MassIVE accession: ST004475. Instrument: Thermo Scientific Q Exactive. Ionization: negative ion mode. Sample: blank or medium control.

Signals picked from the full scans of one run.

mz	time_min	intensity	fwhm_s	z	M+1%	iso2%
196.011	4.43	3.2e4	13	-	-	-
257.103	4.43	2.9e4	20	-	-	-
387.203	4.43	2.7e4	13	-	-	-
357.192	4.43	2.6e4	14	-	-	-
109.030	4.43	2.5e4	96	-	-	-
263.150	4.43	2.2e4	12	-	-	-
129.976	4.43	1.9e4	5	-	-	-
203.093	4.44	8.6e4	23	-	-	-
137.991	4.44	5.3e4	24	-	-	-
168.030	4.44	3.2e4	43	-	-	-
191.108	4.44	3.1e4	31	-	-	-
104.983	4.44	2.9e4	32	-	-	-
287.150	4.44	2.6e4	43	-	-	-
289.166	4.44	2.2e4	10	-	-	-
283.155	4.44	2.1e4	19	-	-	-
161.885	4.45	3.9e4	12	-	-	-
230.103	4.45	3.3e4	13	-	-	-
107.022	4.45	2.8e4	30	-	-	-
303.181	4.45	2.7e4	12	-	-	-
88.015	4.45	2.5e4	18	-	-	-
260.122	4.45	2.4e4	16	-	-	-
213.113	4.45	2.2e4	124	-	-	-
163.061	4.45	1.8e4	8	-	-	-
150.921	4.47	3.0e4	9	-	-	-
245.139	4.47	2.7e4	15	-	-	-
176.083	4.47	2.3e4	36	-	-	-
152.072	4.47	2.0e4	15	-	-	-
137.072	4.48	2.8e4	24	-	-	-
219.124	4.48	2.1e4	22	-	-	-
158.072	4.49	5.2e4	179	-	-	-
147.963	4.49	1.9e4	4	-	-	-
424.183	4.49	1.8e4	16	-	-	-
83.001	4.50	5.0e4	18	-	-	-
83.049	4.50	3.8e4	13	-	-	-
135.971	4.51	1.1e5	47	-	-	-
86.025	4.51	3.1e4	14	-	-	-
114.936	4.52	9.8e4	14	-	-	-
245.895	4.55	2.0e4	7	-	-	-
146.908	4.56	1.9e5	81	-	-	-
91.030	4.56	2.8e4	51	-	-	-
121.039	4.57	2.5e4	3	-	-	-
148.906	4.58	9.2e4	44	-	-	-
172.958	4.58	3.7e4	139	-	-	-
114.936	4.59	9.4e4	5	-	-	-
283.028	4.62	2.0e4	4	-	-	-
140.964	4.64	2.0e5	7	-	-	-
86.025	4.65	2.9e4	7	-	-	-
145.971	4.66	5.1e4	89	-	-	-
118.994	4.66	3.7e4	4	-	-	-
119.077	4.66	3.4e4	6	-	-	-
85.974	4.66	3.3e4	4	-	-	-
147.963	4.66	1.9e4	5	-	-	-
105.955	4.67	4.9e4	8	-	-	-
118.993	4.68	4.0e4	18	-	-	-
186.077	4.68	1.9e4	24	-	-	-
134.866	4.69	2.2e5	63	-	-	-
107.994	4.70	1.9e4	23	-	-	-
167.016	4.71	7.1e4	40	-	-	-
154.942	4.71	2.3e4	5	-	-	-
119.076	4.72	3.9e4	12	-	-	-
147.023	4.73	1.9e4	11	-	-	-
114.936	4.77	1.0e5	4	-	-	-
166.994	4.77	2.8e4	157	-	-	-
159.939	4.78	8.8e4	62	-	-	-
201.983	4.78	2.1e4	38	-	-	-
118.993	4.79	4.0e4	6	-	-	-
121.039	4.79	3.4e4	21	-	-	-
269.249	4.79	1.9e4	27	-	-	-
182.920	4.80	4.8e4	16	-	-	-
168.013	4.83	1.6e5	40	-	-	-
114.936	4.84	1.1e5	7	-	-	-
123.045	4.84	2.0e4	17	-	-	-
119.077	4.87	4.0e4	21	-	-	-
182.922	4.88	8.6e4	26	-	-	-
141.000	4.90	2.7e4	23	-	-	-
106.024	4.90	2.2e4	32	-	-	-
147.023	4.90	1.9e4	19	-	-	-
158.956	4.90	1.8e4	36	-	-	-
249.956	4.91	3.7e4	72	-	-	-
286.916	4.91	2.1e4	18	-	-	-
83.001	4.92	3.4e4	12	-	-	-
271.228	4.92	3.1e4	53	-	-	-
183.984	4.93	2.2e4	26	-	-	-
142.925	4.94	2.1e4	32	-	-	-
85.974	4.95	3.6e4	12	-	-	-
183.992	4.98	3.8e4	180	-	-	-
203.930	5.00	2.2e4	36	-	-	-
346.260	5.00	1.9e4	10	-	-	-
331.959	5.02	2.0e4	29	-	-	-
207.945	5.03	4.1e4	63	-	-	-
121.039	5.03	2.9e4	10	-	-	-
269.212	5.05	4.6e4	182	-	-	-
289.948	5.05	2.5e4	62	-	-	-
294.179	5.05	2.4e4	16	-	-	-
255.196	5.06	2.7e4	18	-	-	-
186.085	5.06	2.0e4	8	-	-	-
90.010	5.07	2.6e4	179	-	-	-
118.030	5.08	3.2e4	194	-	-	-
158.127	5.09	2.2e4	40	-	-	-
182.009	5.09	2.1e4	35	-	-	-
112.947	5.09	1.9e4	41	-	-	-
293.176	5.10	1.2e5	22	-	-	-
148.906	5.10	8.9e4	34	-	-	-
213.015	5.10	6.0e4	40	-	-	-
297.243	5.10	5.8e4	168	-	-	-
227.165	5.10	2.0e4	7	-	-	-
112.004	5.10	1.9e4	28	-	-	-
270.942	5.11	8.2e4	62	-	-	-
253.144	5.11	2.5e4	32	-	-	-
93.009	5.11	2.1e4	35	-	-	-
405.213	5.11	2.0e4	4	-	-	-
244.906	5.11	1.9e4	6	-	-	-
159.869	5.12	4.2e4	56	-	-	-
166.051	5.12	3.0e4	95	-	-	-
269.139	5.12	2.5e4	18	-	-	-
181.009	5.13	1.8e5	163	-	-	-
204.971	5.13	1.6e5	132	-	-	-
114.936	5.13	1.5e5	15	-	-	-
137.025	5.13	1.2e5	180	-	-	-
213.150	5.13	7.0e4	18	-	-	-
334.896	5.13	3.3e4	51	-	-	-
375.202	5.13	2.2e4	16	-	-	-
217.108	5.14	5.2e4	19	-	-	-
184.919	5.14	4.7e4	55	-	-	-
275.114	5.14	4.0e4	32	-	-	-
161.936	5.14	3.2e4	42	-	-	-
245.139	5.14	2.4e4	14	-	-	-
229.144	5.14	2.4e4	26	-	-	-
242.176	5.15	1.8e5	9	1	16	-
83.001	5.15	7.4e4	20	-	-	-
105.955	5.15	5.5e4	12	-	-	-
167.071	5.15	4.1e4	103	-	-	-
187.134	5.15	1.9e4	10	-	-	-
243.160	5.15	1.9e4	23	-	-	-
98.967	5.16	6.3e4	24	-	-	-
164.035	5.16	5.0e4	35	-	-	-
100.926	5.16	4.3e4	26	-	-	-
187.905	5.16	3.9e4	26	-	-	-
213.113	5.16	2.2e4	34	-	-	-
222.937	5.16	1.9e4	7	-	-	-
114.936	5.17	2.1e5	2	-	-	-
195.811	5.17	7.6e4	7	-	-	-
139.020	5.17	5.0e4	95	-	-	-
199.805	5.17	4.2e4	7	-	-	-
160.842	5.17	3.6e4	12	-	-	-
153.869	5.17	2.7e4	9	-	-	-
365.181	5.17	2.4e4	9	-	-	-
186.085	5.17	2.1e4	25	-	-	-
218.999	5.17	1.9e4	24	-	-	-
215.092	5.18	1.7e5	40	-	-	-
118.970	5.18	1.2e5	14	-	-	-
197.808	5.18	8.9e4	7	-	-	-
387.026	5.18	4.0e4	72	-	-	-
125.061	5.18	4.0e4	54	-	-	-
221.800	5.18	2.2e4	13	-	-	-
469.029	5.18	2.2e4	8	-	-	-
165.906	5.18	2.1e4	20	-	-	-
96.970	5.19	2.2e5	24	-	-	-
116.935	5.19	9.9e4	30	-	-	-
228.932	5.19	8.3e4	51	-	-	-
243.124	5.19	7.6e4	62	-	-	-
217.108	5.19	5.5e4	13	-	-	-
368.977	5.19	3.9e4	26	-	-	-
129.019	5.19	2.6e4	28	-	-	-
154.942	5.19	2.5e4	11	-	-	-
123.035	5.19	2.5e4	8	-	-	-
92.025	5.19	1.9e4	64	-	-	-
283.028	5.20	3.1e4	25	-	-	-
154.087	5.20	2.1e4	71	-	-	-
241.144	5.20	2.1e4	20	-	-	-
162.839	5.21	4.3e4	13	-	-	-
141.035	5.21	3.6e4	21	-	-	-
97.931	5.21	2.4e4	23	-	-	-
165.997	5.21	1.9e4	8	-	-	-
102.056	5.21	1.8e4	19	-	-	-
99.009	5.22	8.8e4	86	-	-	-
83.001	5.22	5.8e4	11	-	-	-
85.974	5.22	4.1e4	11	-	-	-
118.994	5.22	3.9e4	11	-	-	-
127.874	5.22	2.1e4	8	-	-	-
83.049	5.23	7.1e4	14	-	-	-
183.005	5.23	5.3e4	84	-	-	-
154.942	5.23	2.4e4	4	-	-	-
225.062	5.23	2.1e4	66	-	-	-
203.032	5.23	1.9e4	29	-	-	-
237.971	5.23	1.8e4	8	-	-	-
169.050	5.24	3.4e4	45	-	-	-
227.129	5.24	2.8e4	43	-	-	-
114.936	5.25	2.1e5	6	-	-	-
127.040	5.25	1.2e5	182	-	-	-
182.921	5.25	1.0e5	16	-	-	-
316.979	5.25	7.2e4	28	-	-	-
157.871	5.25	6.0e4	61	-	-	-
256.996	5.25	5.2e4	26	-	-	-
159.103	5.25	4.3e4	93	-	-	-
86.997	5.25	4.2e4	25	-	-	-
315.181	5.25	2.6e4	42	-	-	-
158.090	5.25	2.3e4	26	-	-	-
180.041	5.25	2.3e4	20	-	-	-
199.098	5.26	1.5e5	196	-	-	-
